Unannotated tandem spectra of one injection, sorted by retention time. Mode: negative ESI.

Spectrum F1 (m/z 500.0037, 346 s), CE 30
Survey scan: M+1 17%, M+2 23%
m/z 420.047 / 999 | 178.036 / 647 | 96.959 / 417 | 241.002 / 340 | 259.013 / 336 | 274.990 / 56 | 74.990 / 39 | 95.951 / 39

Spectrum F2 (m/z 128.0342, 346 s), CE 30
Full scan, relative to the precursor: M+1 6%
m/z 128.034 / 999 | 82.029 / 13

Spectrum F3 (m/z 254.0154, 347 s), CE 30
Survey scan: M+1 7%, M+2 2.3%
m/z 61.987 / 999

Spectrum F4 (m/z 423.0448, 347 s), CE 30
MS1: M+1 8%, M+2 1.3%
m/z 96.959 / 999 | 423.047 / 984 | 98.955 / 477 | 95.951 / 373 | 74.990 / 298 | 97.947 / 171 | 76.985 / 136 | 79.956 / 111 | 98.963 / 85 | 75.993 / 55 | 81.952 / 54 | 97.959 / 52

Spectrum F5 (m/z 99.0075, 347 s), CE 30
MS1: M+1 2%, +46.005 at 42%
m/z 71.013 / 999 | 99.008 / 107

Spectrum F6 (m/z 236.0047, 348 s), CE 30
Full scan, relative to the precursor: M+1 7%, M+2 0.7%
m/z 61.987 / 999 | 142.998 / 100

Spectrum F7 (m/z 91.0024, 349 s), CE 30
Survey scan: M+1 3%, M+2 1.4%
m/z 89.163 / 999 | 70.328 / 915

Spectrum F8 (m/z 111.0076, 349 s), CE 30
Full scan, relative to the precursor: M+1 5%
m/z 83.013 / 999 | 55.018 / 216 | 111.008 / 157 | 85.972 / 33

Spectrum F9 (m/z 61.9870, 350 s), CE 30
m/z 61.987 / 999

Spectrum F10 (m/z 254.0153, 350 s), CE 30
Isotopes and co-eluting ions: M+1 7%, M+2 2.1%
m/z 61.987 / 999

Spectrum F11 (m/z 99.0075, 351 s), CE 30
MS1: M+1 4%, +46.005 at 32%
m/z 71.013 / 999 | 99.008 / 123

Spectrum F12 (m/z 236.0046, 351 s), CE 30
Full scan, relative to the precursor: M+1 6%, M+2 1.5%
m/z 61.987 / 999 | 142.998 / 101

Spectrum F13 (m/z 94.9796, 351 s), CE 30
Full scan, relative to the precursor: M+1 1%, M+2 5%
m/z 94.980 / 999 | 79.956 / 604

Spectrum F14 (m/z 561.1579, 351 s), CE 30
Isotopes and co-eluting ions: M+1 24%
m/z 61.987 / 999

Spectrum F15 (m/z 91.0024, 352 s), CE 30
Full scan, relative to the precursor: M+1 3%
m/z 57.882 / 999 | 55.383 / 989 | 62.108 / 946 | 75.169 / 935 | 81.700 / 907

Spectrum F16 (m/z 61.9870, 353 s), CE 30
m/z 61.987 / 999

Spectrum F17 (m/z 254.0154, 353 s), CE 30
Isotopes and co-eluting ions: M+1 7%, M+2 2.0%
m/z 61.987 / 999

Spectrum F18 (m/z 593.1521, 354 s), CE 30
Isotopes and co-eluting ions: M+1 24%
m/z 285.041 / 999 | 283.025 / 822 | 430.091 / 586 | 593.152 / 579 | 431.099 / 450 | 447.094 / 381 | 284.033 / 93

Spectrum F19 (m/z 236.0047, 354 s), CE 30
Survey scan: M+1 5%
m/z 61.987 / 999 | 142.998 / 107

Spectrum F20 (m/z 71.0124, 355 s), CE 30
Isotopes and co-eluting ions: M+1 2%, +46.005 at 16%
m/z 71.013 / 999 | 53.002 / 25 | 66.840 / 18 | 51.087 / 16

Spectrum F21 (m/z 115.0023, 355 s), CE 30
m/z 71.013 / 999 | 115.003 / 70 | 51.890 / 42 | 106.504 / 39

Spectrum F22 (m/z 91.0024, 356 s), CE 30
m/z 72.461 / 999

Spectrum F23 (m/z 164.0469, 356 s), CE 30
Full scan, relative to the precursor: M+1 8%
m/z 149.023 / 999 | 121.028 / 253 | 164.047 / 62

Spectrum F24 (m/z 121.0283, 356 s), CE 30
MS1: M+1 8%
m/z 121.028 / 999 | 93.034 / 631 | 65.002 / 405 | 51.671 / 65 | 95.653 / 61 | 67.606 / 61 | 52.386 / 57 | 93.723 / 55 | 62.529 / 54 | 69.199 / 54

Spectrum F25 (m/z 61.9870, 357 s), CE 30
m/z 61.987 / 999

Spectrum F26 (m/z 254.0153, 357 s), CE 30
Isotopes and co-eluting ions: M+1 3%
m/z 61.987 / 999

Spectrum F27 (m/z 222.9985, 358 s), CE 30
m/z 164.047 / 999 | 149.023 / 779 | 208.037 / 482 | 193.014 / 126 | 179.071 / 96 | 147.044 / 86 | 152.011 / 49 | 163.039 / 45

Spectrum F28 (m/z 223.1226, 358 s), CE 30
m/z 164.047 / 999 | 149.023 / 683 | 208.037 / 499 | 179.071 / 115 | 193.014 / 106 | 147.044 / 84 | 152.011 / 42 | 163.039 / 34

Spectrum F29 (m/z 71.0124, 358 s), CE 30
m/z 71.013 / 999 | 53.002 / 34 | 61.025 / 29 | 58.382 / 25

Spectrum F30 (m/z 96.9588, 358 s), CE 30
m/z 96.959 / 999 | 79.956 / 60

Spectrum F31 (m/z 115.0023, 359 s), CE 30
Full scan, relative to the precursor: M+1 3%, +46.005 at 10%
m/z 71.012 / 999 | 115.003 / 53 | 57.999 / 34 | 89.924 / 32

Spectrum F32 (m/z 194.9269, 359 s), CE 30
m/z 96.959 / 999

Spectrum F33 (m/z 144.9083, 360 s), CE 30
m/z 80.964 / 999 | 144.908 / 44

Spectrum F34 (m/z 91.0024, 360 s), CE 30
m/z 86.771 / 999 | 71.052 / 956 | 80.329 / 953 | 77.382 / 896 | 57.909 / 878

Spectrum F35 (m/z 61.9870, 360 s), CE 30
m/z 61.987 / 999

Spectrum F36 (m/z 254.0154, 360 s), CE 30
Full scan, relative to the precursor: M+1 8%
m/z 61.987 / 999

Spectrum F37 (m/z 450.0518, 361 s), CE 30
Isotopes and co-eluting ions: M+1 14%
m/z 96.959 / 999 | 450.055 / 956 | 98.955 / 795 | 95.951 / 483 | 97.947 / 353 | 74.990 / 243 | 76.986 / 163 | 98.963 / 129 | 79.956 / 115 | 81.952 / 87 | 97.956 / 61 | 206.047 / 33

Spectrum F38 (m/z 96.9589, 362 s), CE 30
m/z 96.959 / 999 | 79.956 / 62

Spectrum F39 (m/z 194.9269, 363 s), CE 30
m/z 96.959 / 999

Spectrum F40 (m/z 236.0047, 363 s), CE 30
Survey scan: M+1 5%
m/z 61.987 / 999 | 142.998 / 103

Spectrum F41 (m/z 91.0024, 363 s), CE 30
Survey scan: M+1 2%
m/z 85.097 / 999 | 68.809 / 880

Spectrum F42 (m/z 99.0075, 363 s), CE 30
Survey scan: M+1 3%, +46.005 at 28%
m/z 71.013 / 999 | 99.008 / 141 | 81.952 / 32

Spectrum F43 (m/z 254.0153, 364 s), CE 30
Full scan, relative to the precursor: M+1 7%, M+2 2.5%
m/z 61.987 / 999

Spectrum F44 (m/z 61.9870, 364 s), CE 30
m/z 61.987 / 999

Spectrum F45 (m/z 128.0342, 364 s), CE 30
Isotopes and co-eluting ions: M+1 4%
m/z 128.034 / 999 | 82.029 / 13

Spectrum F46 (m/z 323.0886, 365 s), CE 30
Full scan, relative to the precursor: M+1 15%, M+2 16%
m/z 114.019 / 999 | 323.089 / 703 | 174.040 / 700 | 263.068 / 285 | 99.007 / 32

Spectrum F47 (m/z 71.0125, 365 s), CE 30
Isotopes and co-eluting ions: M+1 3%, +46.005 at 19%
m/z 71.013 / 999 | 53.002 / 134 | 53.744 / 19

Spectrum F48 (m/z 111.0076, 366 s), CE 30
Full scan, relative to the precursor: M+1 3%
m/z 83.013 / 999 | 111.008 / 211 | 55.018 / 171 | 50.840 / 46 | 54.335 / 43

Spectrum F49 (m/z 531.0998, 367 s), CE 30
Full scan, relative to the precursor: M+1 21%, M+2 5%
m/z 223.061 / 999 | 164.047 / 138 | 71.013 / 109 | 115.003 / 39 | 149.023 / 35

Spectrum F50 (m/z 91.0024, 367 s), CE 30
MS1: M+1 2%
m/z 52.457 / 999 | 83.800 / 899

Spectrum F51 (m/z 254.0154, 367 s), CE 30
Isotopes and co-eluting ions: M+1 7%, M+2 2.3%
m/z 61.987 / 999

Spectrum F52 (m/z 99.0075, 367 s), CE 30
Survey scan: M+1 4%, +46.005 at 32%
m/z 71.013 / 999 | 99.007 / 124

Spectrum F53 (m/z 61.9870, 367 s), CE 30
m/z 61.987 / 999

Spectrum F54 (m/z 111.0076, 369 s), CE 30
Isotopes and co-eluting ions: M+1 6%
m/z 83.013 / 999 | 55.018 / 264 | 111.008 / 166 | 97.101 / 40 | 52.029 / 37

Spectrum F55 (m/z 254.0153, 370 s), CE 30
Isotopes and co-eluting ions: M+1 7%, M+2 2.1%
m/z 61.987 / 999

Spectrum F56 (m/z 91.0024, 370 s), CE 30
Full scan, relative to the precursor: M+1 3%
m/z 81.929 / 999 | 68.236 / 862 | 71.779 / 803 | 75.310 / 799 | 53.204 / 777 | 68.819 / 746

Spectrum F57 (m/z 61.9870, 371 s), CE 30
m/z 61.987 / 999

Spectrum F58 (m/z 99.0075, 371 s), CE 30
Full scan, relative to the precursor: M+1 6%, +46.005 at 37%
m/z 71.013 / 999 | 99.007 / 59 | 57.991 / 31

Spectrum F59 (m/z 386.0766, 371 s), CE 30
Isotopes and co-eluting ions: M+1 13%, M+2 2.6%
m/z 194.049 / 999

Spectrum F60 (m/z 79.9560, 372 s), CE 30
m/z 79.956 / 999

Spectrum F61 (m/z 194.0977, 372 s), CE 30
m/z 79.956 / 999 | 106.980 / 191 | 80.964 / 67

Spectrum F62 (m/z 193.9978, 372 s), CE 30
m/z 79.956 / 999 | 106.980 / 155 | 80.964 / 60

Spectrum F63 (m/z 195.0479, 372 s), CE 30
m/z 195.051 / 999 | 79.956 / 75 | 106.980 / 10 | 80.956 / 8 | 80.964 / 5

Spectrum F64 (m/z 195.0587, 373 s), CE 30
m/z 79.956 / 999 | 106.980 / 130 | 80.955 / 108

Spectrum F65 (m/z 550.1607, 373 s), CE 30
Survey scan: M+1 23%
m/z 194.049 / 999

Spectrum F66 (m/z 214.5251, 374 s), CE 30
m/z 66.965 / 999 | 83.963 / 621

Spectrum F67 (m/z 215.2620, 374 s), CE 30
m/z 160.116 / 999 | 160.869 / 957

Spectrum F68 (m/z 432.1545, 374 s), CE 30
m/z 194.049 / 999

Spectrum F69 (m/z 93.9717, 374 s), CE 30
m/z 93.972 / 999 | 79.975 / 668

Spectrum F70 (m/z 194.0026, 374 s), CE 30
m/z 79.956 / 999 | 106.980 / 164 | 80.964 / 65

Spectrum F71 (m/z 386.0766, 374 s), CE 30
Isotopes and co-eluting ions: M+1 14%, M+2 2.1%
m/z 194.049 / 999

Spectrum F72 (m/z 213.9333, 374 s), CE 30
m/z 66.965 / 999 | 190.104 / 985 | 98.132 / 894 | 59.901 / 876 | 103.056 / 839 | 65.957 / 830

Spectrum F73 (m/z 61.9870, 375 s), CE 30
m/z 61.987 / 999

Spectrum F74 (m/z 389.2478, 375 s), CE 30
m/z 194.049 / 999

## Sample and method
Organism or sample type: Arabidopsis thaliana
Instrument: Thermo Q Exactive HF hybrid Orbitrap
Material: plant tissue
Method: HILIC amide, negative mode
Dataset: Arabidopsis Nit1 knockout metabolomics
